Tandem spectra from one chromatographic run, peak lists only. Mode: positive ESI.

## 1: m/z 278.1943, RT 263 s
278.1933 : 100, 178.0825 : 16, 94.0359 : 15, 105.0283 : 14, 192.1011 : 13, 240.0672 : 11, 233.1272 : 10, 191.0859 : 10, 205.0982 : 8, 229.0744 : 5, 183.0357 : 4

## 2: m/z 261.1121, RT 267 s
116.0777 : 100, 231.1602 : 93, 187.1752 : 20

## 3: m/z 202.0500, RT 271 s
202.0505 : 100, 177.9841 : 12, 183.0485 : 9, 97.9901 : 8, 178.9801 : 7

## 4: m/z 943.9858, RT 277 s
943.9971 : 100, 511.2247 : 26, 449.1210 : 23, 520.3052 : 21, 337.0764 : 21, 337.1063 : 20, 358.8301 : 20, 489.0024 : 20, 169.1060 : 19, 746.8823 : 18, 374.9958 : 14, 635.2623 : 13, 746.1927 : 13, 909.0958 : 13, 907.3377 : 13, 210.9666 : 12, 365.1084 : 12, 377.1849 : 12, 756.2278 : 11, 503.1417 : 11, 941.2346 : 10, 559.1555 : 9, 849.3860 : 8, 629.0517 : 7, 661.3068 : 4

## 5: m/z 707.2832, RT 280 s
365.1371 : 100, 366.1106 : 16, 367.1380 : 11, 337.0994 : 8, 395.0752 : 8, 408.0503 : 7, 365.0350 : 6, 426.1452 : 5, 267.0547 : 5, 410.0582 : 4, 333.1678 : 4, 436.0905 : 4, 407.0433 : 4, 389.0408 : 4, 395.0541 : 4, 293.1784 : 4, 391.0920 : 4, 509.0790 : 4, 505.3040 : 3, 625.0029 : 3, 372.0844 : 3, 396.0964 : 3, 432.0941 : 3, 377.1635 : 3, 337.2570 : 3, 408.0201 : 3, 568.9415 : 2, 290.7531 : 2, 269.0518 : 1, 489.0489 : 1, 367.7410 : 1, 374.1949 : 1, 406.9940 : 1

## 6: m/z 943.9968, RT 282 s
943.9983 : 100, 397.0517 : 27, 353.1858 : 19, 707.1828 : 18, 786.0983 : 18, 316.0418 : 18, 807.2813 : 17, 733.2263 : 17, 645.2079 : 16, 392.9799 : 13, 338.1058 : 13, 261.0894 : 11, 301.1937 : 11, 371.0843 : 11, 663.2908 : 10, 664.5978 : 10, 696.0910 : 10, 886.9820 : 8, 715.2604 : 7, 940.7737 : 7, 291.2206 : 7, 302.8394 : 7, 925.0586 : 6, 473.3812 : 6, 625.4044 : 6, 855.6460 : 4

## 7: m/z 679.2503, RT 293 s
365.1339 : 100, 337.1043 : 46, 366.1407 : 28, 338.1038 : 9, 365.0337 : 2, 339.1107 : 2, 367.1014 : 1, 292.9895 : 1, 364.9910 : 1

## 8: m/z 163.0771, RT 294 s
105.0331 : 100, 163.0747 : 97, 158.9719 : 22

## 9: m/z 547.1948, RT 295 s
337.1012 : 100, 338.1084 : 24, 233.0844 : 10, 234.0779 : 6, 339.1079 : 4, 235.0833 : 4, 229.8929 : 4, 339.0765 : 3, 346.0435 : 3, 338.0258 : 3, 337.0063 : 3, 380.9838 : 2, 335.1685 : 2, 207.0253 : 2, 512.6511 : 2, 545.1415 : 2, 233.0343 : 2, 513.2054 : 2, 215.0277 : 2, 389.0941 : 1, 337.4195 : 1, 507.2757 : 1

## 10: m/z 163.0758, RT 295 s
163.0794 : 100, 105.0379 : 32, 105.0226 : 5

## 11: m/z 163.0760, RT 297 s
163.0732 : 100, 135.0242 : 13, 105.0310 : 6

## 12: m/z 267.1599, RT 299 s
217.0704 : 100, 265.1480 : 97, 219.0724 : 91, 169.0945 : 89, 215.0349 : 78, 244.9371 : 78, 105.0357 : 77, 251.2041 : 75, 179.0077 : 69, 95.0491 : 58, 187.0652 : 39, 95.1064 : 22

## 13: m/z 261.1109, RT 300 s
261.1108 : 100, 242.2095 : 6

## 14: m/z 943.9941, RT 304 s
663.3613 : 100, 151.0839 : 54, 365.1460 : 54, 566.8909 : 52, 377.4673 : 49, 95.0831 : 45, 639.1791 : 43, 732.0539 : 40, 339.1171 : 39, 633.3181 : 39, 504.0093 : 38, 623.1499 : 36, 330.9072 : 35, 683.3877 : 35, 337.0640 : 34, 355.1619 : 33, 591.1649 : 33, 942.3522 : 31, 631.2253 : 29, 635.3500 : 27, 338.2265 : 21, 859.7538 : 20, 881.3563 : 20, 391.1090 : 19, 755.0262 : 19, 386.3280 : 17, 929.1841 : 17, 484.6840 : 17, 524.9908 : 17, 647.3734 : 17, 853.0367 : 17, 926.2731 : 17, 233.0674 : 14, 702.1713 : 10

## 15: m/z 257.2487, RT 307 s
257.2513 : 100, 163.0778 : 23, 105.0311 : 22, 191.9408 : 13, 231.0379 : 13, 239.1548 : 12, 214.9633 : 9, 187.1699 : 5

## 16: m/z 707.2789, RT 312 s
365.1330 : 100, 366.1342 : 15, 337.1017 : 11, 367.1462 : 10, 366.9825 : 7, 337.1392 : 6, 431.0568 : 5, 163.0780 : 5, 263.2136 : 5, 365.2089 : 4, 408.0669 : 4, 396.2334 : 4, 367.1099 : 3, 391.1968 : 3, 427.0687 : 3, 337.0297 : 3, 366.0735 : 3, 664.0549 : 3, 354.8037 : 3, 645.0796 : 3, 343.1422 : 3, 633.0366 : 3, 364.3238 : 3, 552.8474 : 3, 362.9090 : 2, 411.1725 : 2, 497.1603 : 2, 391.0395 : 2, 384.7215 : 2, 666.3285 : 2, 667.0623 : 2, 393.2768 : 2, 430.0827 : 2, 366.2104 : 2, 365.6552 : 2, 309.2936 : 1

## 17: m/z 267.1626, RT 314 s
267.1634 : 100, 105.0674 : 31, 141.0927 : 24, 172.0899 : 24, 249.1557 : 21, 215.0197 : 18, 233.0750 : 15, 249.1275 : 14

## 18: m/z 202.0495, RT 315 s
202.0508 : 100, 168.0775 : 21, 183.1381 : 21

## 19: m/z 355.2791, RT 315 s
355.2818 : 100, 135.0856 : 21, 222.0548 : 19, 182.9942 : 11, 286.0125 : 7, 353.0475 : 5

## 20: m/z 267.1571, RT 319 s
250.1956 : 100, 263.0831 : 78, 265.2421 : 73, 173.0180 : 50, 247.0940 : 49, 265.1313 : 49, 208.1271 : 39, 221.0643 : 39, 190.1330 : 21, 254.8194 : 20

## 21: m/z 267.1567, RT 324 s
80.9516 : 100, 123.0986 : 96, 242.0349 : 28

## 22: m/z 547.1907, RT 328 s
337.1086 : 100, 338.1124 : 22, 233.0743 : 11, 337.0412 : 7, 484.1408 : 3, 391.9389 : 3, 213.0049 : 3, 339.1208 : 3, 336.9377 : 2, 366.1615 : 2, 234.0807 : 2, 336.9923 : 2, 505.3067 : 2, 308.1502 : 1, 337.2279 : 1, 338.3076 : 1

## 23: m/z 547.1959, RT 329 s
337.1022 : 100, 233.0784 : 20, 338.1038 : 18, 337.0289 : 7, 365.1360 : 5, 221.1095 : 4, 339.2371 : 4, 452.1417 : 4, 231.0567 : 3, 285.0584 : 3, 304.0359 : 3, 373.7025 : 3, 313.2109 : 3, 348.9716 : 3, 161.9926 : 2, 234.0811 : 2, 338.0200 : 2, 338.2104 : 2, 339.0619 : 2, 531.1893 : 2, 336.2659 : 2, 333.8956 : 2, 339.1248 : 2, 339.7117 : 1, 340.8827 : 1, 341.2693 : 1, 338.3488 : 1

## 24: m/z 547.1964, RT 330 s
337.1047 : 100, 338.1065 : 21, 233.0806 : 14, 339.1273 : 4, 203.0820 : 3, 267.0555 : 3, 409.0491 : 2, 323.0255 : 2, 285.0722 : 2, 391.0657 : 2, 365.1512 : 2, 338.0320 : 2, 504.2141 : 2, 336.9683 : 2, 365.1253 : 2, 331.2239 : 2, 338.0535 : 2, 354.2846 : 2, 509.2952 : 2, 337.7733 : 2, 337.8455 : 2, 513.0720 : 2, 529.4872 : 2, 234.0874 : 2, 328.0488 : 1, 341.7328 : 1

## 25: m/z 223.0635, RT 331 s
223.0647 : 100, 167.0606 : 17, 207.0174 : 17, 196.9451 : 11, 130.8530 : 7, 206.9835 : 5

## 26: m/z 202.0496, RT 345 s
202.0512 : 100, 99.0423 : 19, 185.1057 : 16, 158.0407 : 7

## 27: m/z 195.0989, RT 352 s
158.0302 : 100, 153.9381 : 82, 167.0224 : 67, 190.9885 : 65

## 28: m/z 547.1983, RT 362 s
337.1036 : 100, 338.1064 : 26, 233.0710 : 11, 234.0788 : 8, 248.0634 : 4, 163.0253 : 4, 226.9797 : 4, 337.2214 : 4, 361.0241 : 4, 231.0203 : 4, 234.0226 : 4, 358.2238 : 3, 338.0654 : 3, 131.0905 : 3, 505.1403 : 3, 247.8995 : 2, 335.2050 : 2, 404.9915 : 2, 365.1144 : 2, 407.0461 : 2, 339.0902 : 2, 340.9785 : 2, 233.0014 : 2, 293.1638 : 2, 343.0658 : 1, 321.8958 : 1, 461.0726 : 1, 339.7180 : 1, 341.2760 : 1

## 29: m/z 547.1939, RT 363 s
337.1057 : 100, 338.1020 : 21, 233.0807 : 15, 234.0795 : 4, 339.0956 : 4, 321.9349 : 3, 179.0301 : 3, 462.1360 : 3, 338.0580 : 3, 336.9812 : 2, 339.1340 : 2, 365.1085 : 2, 355.1729 : 2, 306.2400 : 2, 365.1396 : 2, 389.0776 : 2, 231.9153 : 2, 338.0048 : 2, 340.2001 : 1, 245.7319 : 1, 433.8968 : 1, 544.9658 : 1

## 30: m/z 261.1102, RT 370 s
261.1090 : 100, 261.0783 : 32

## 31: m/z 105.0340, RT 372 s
105.0341 : 100, 87.6365 : 35, 75.9185 : 5

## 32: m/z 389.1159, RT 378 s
223.0643 : 100, 225.0420 : 64, 297.0874 : 56, 299.0555 : 56, 224.0713 : 46, 207.0352 : 41, 281.0394 : 19, 207.0139 : 18, 298.0768 : 18, 303.1429 : 17, 167.0380 : 16, 298.1028 : 16, 224.0489 : 15, 330.9854 : 15, 300.0526 : 14, 109.0680 : 14, 193.9799 : 13, 355.0669 : 13, 208.0339 : 13, 228.0057 : 13, 233.0872 : 12, 226.0466 : 11, 265.0283 : 11, 227.0161 : 11, 266.9903 : 11, 167.0583 : 10, 387.2458 : 10, 286.0151 : 9, 209.0358 : 9, 227.0321 : 8, 268.9907 : 8, 214.9258 : 7, 149.0235 : 7, 224.0256 : 7, 217.1791 : 6, 387.2221 : 6

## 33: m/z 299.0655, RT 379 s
299.0638 : 100, 181.0704 : 26, 167.1782 : 25, 258.2563 : 21, 163.0756 : 21, 175.1208 : 18, 248.9692 : 17, 161.1368 : 17, 281.0544 : 17, 97.0678 : 16, 174.0171 : 16, 265.1767 : 15, 283.0193 : 14, 198.0153 : 13, 113.0881 : 11, 240.2347 : 8

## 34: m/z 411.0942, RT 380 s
411.0974 : 100, 343.0602 : 8, 229.0412 : 6, 213.1285 : 6, 321.1985 : 6, 189.0852 : 5, 245.1684 : 5, 130.0524 : 5, 331.2155 : 5

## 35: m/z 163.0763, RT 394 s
163.0779 : 100, 105.0361 : 13

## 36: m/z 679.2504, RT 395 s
365.1360 : 100, 337.1034 : 50, 366.1404 : 21, 338.1021 : 12, 337.0432 : 4, 365.0264 : 4, 338.0712 : 3, 243.1100 : 2, 367.1405 : 2, 163.1521 : 2, 339.1192 : 1, 366.0146 : 1, 365.2443 : 1, 433.0716 : 1, 631.0538 : 1, 307.0948 : 1, 363.0739 : 1

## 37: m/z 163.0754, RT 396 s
163.0774 : 100, 105.0356 : 33

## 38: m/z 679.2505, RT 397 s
365.1377 : 100, 337.1063 : 49, 366.1402 : 21, 338.1135 : 18, 367.1445 : 5, 337.0302 : 4, 366.0890 : 3, 339.1030 : 2, 376.0742 : 2, 338.0405 : 2, 396.0638 : 1, 367.0851 : 1, 578.4031 : 1, 502.4669 : 1, 336.9310 : 1, 216.9292 : 1, 137.1001 : 1, 243.0954 : 1, 364.9220 : 1

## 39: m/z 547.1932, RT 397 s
337.1092 : 100, 233.0771 : 26, 338.1147 : 16, 338.0844 : 16, 233.0238 : 7, 339.1162 : 7, 234.0605 : 6, 349.2680 : 4, 370.9622 : 4, 268.0609 : 4, 511.1773 : 3, 235.0890 : 3, 317.9330 : 3, 545.3735 : 3, 385.1657 : 3, 278.0097 : 3, 445.0166 : 3, 336.9936 : 2, 410.3240 : 2, 475.1911 : 2

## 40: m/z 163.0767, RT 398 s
163.0779 : 100, 105.0314 : 54, 106.0347 : 15, 91.2085 : 5, 83.5660 : 5, 138.3247 : 5, 147.7645 : 5

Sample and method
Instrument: maXis
Run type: blank
Method: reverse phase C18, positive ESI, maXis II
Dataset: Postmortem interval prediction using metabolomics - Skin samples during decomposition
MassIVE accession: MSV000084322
